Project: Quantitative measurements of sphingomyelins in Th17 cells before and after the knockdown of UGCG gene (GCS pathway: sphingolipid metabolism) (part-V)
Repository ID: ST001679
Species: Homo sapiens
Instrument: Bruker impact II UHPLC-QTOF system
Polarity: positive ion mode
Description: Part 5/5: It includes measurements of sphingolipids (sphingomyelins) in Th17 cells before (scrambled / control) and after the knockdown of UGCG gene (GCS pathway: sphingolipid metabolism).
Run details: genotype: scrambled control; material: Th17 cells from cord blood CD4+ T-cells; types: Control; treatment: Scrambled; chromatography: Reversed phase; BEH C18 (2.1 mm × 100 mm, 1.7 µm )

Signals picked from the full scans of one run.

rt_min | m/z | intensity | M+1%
7.41 | 648.625 | 1.5e4 | 46
7.41 | 686.580 | 1.3e4 | 47
7.44 | 841.710 | 3.0e4 | 54
7.48 | 604.598 | 1.4e4 | 45
7.51 | 757.569 | 1.7e5 | 51
7.51 | 837.677 | 1.3e4 | 54
7.51 | 815.695 | 2.3e5 | 51
7.51 | 741.595 | 7.6e4 | 48
7.51 | 794.682 | 1.7e4 | 59
7.51 | 812.691 | 1.3e4 | 54
7.52 | 783.584 | 5.5e4 | 52
7.52 | 767.611 | 2.5e4 | 54
7.54 | 710.625 | 5.2e5 | 48
7.54 | 731.554 | 3.1e5 | 48
7.54 | 736.640 | 2.2e5 | 49
7.54 | 715.580 | 1.6e5 | 46
7.54 | 762.656 | 6.3e4 | 52
7.54 | 755.520 | 6.0e4 | 46
7.54 | 781.535 | 3.0e4 | 48
7.54 | 788.670 | 2.5e4 | 55
7.54 | 980.269 | 1.4e4 | 98
7.54 | 807.550 | 1.2e4 | 50
7.56 | 607.562 | 1.2e4 | 46
7.57 | 684.609 | 3.3e5 | 46
7.57 | 705.538 | 1.8e5 | 45
7.57 | 689.564 | 8.1e4 | 43
7.68 | 809.600 | 2.8e4 | 55
7.68 | 745.569 | 1.5e4 | 47
7.77 | 785.600 | 1.5e5 | 55
7.77 | 811.615 | 2.5e4 | 51
7.77 | 347.277 | 2.1e4 | -
7.78 | 769.626 | 6.8e4 | 52
7.78 | 672.622 | 1.8e4 | 42
7.79 | 764.671 | 1.9e5 | 52
7.79 | 632.629 | 5.2e4 | 45
7.79 | 809.566 | 2.6e4 | 50
7.79 | 650.640 | 1.7e4 | 47
7.79 | 286.217 | 2.0e4 | -
7.80 | 759.584 | 3.9e5 | 49
7.80 | 743.611 | 2.0e5 | 48
7.80 | 783.550 | 8.8e4 | 49
7.80 | 346.274 | 8.4e4 | -
7.80 | 795.641 | 1.2e4 | 50
7.81 | 738.655 | 7.8e5 | 50
7.81 | 790.686 | 3.8e4 | 53
7.84 | 925.605 | 7.6e4 | 62
7.84 | 863.685 | 6.3e4 | 65
7.84 | 901.640 | 2.5e4 | 69
7.84 | 885.666 | 2.3e4 | 62
7.84 | 880.711 | 1.2e4 | 63
7.84 | 712.640 | 5.7e5 | 48
7.84 | 717.595 | 1.2e5 | 47
7.85 | 733.569 | 2.7e5 | 48
7.93 | 691.559 | 3.5e4 | 43
7.93 | 717.576 | 2.4e4 | 52
7.93 | 425.395 | 2.3e4 | 30
7.93 | 675.585 | 1.7e4 | 43
7.93 | 701.601 | 1.3e4 | 52
7.99 | 304.227 | 1.6e4 | 24
8.00 | 865.662 | 1.2e4 | 54
8.01 | 839.647 | 2.9e4 | 56
8.02 | 813.631 | 7.2e4 | 52
8.02 | 797.658 | 2.8e4 | 52
8.03 | 792.702 | 8.3e4 | 53
8.03 | 818.718 | 2.8e4 | 55
8.05 | 766.687 | 2.5e5 | 51
8.05 | 787.616 | 1.8e5 | 51
8.05 | 771.642 | 7.7e4 | 50
8.05 | 811.582 | 2.8e4 | 51
8.09 | 740.671 | 2.9e5 | 48
8.09 | 745.626 | 7.2e4 | 49
8.09 | 408.196 | 1.9e4 | -
8.10 | 761.600 | 2.0e5 | 48
8.14 | 745.608 | 2.8e4 | -
8.14 | 729.632 | 1.4e4 | 53
8.18 | 719.591 | 1.0e5 | 47
8.18 | 425.396 | 5.4e4 | 30
8.18 | 703.617 | 5.2e4 | 49
8.18 | 537.520 | 3.5e4 | 35
8.20 | 898.778 | 1.3e4 | 61
8.20 | 919.706 | 1.2e4 | 64
8.22 | 893.692 | 2.3e4 | 58
8.22 | 601.514 | 1.4e4 | 49
8.22 | 872.764 | 2.8e4 | 63
8.23 | 846.748 | 7.8e4 | 58
8.23 | 867.678 | 5.4e4 | 59
8.23 | 851.704 | 2.0e4 | 57
8.23 | 547.468 | 1.5e4 | 33
8.24 | 841.662 | 1.1e5 | 55
8.24 | 575.499 | 2.1e4 | 39
8.24 | 865.628 | 1.8e4 | 55
8.25 | 825.689 | 4.2e4 | 57
8.26 | 820.733 | 1.8e5 | 57
8.27 | 839.613 | 2.4e4 | 50
8.28 | 794.718 | 2.6e5 | 54
8.28 | 815.647 | 1.5e5 | 54
8.28 | 799.673 | 5.9e4 | 54
8.31 | 768.703 | 1.7e5 | 54
8.32 | 789.632 | 1.1e5 | 55
8.32 | 773.658 | 3.7e4 | 54
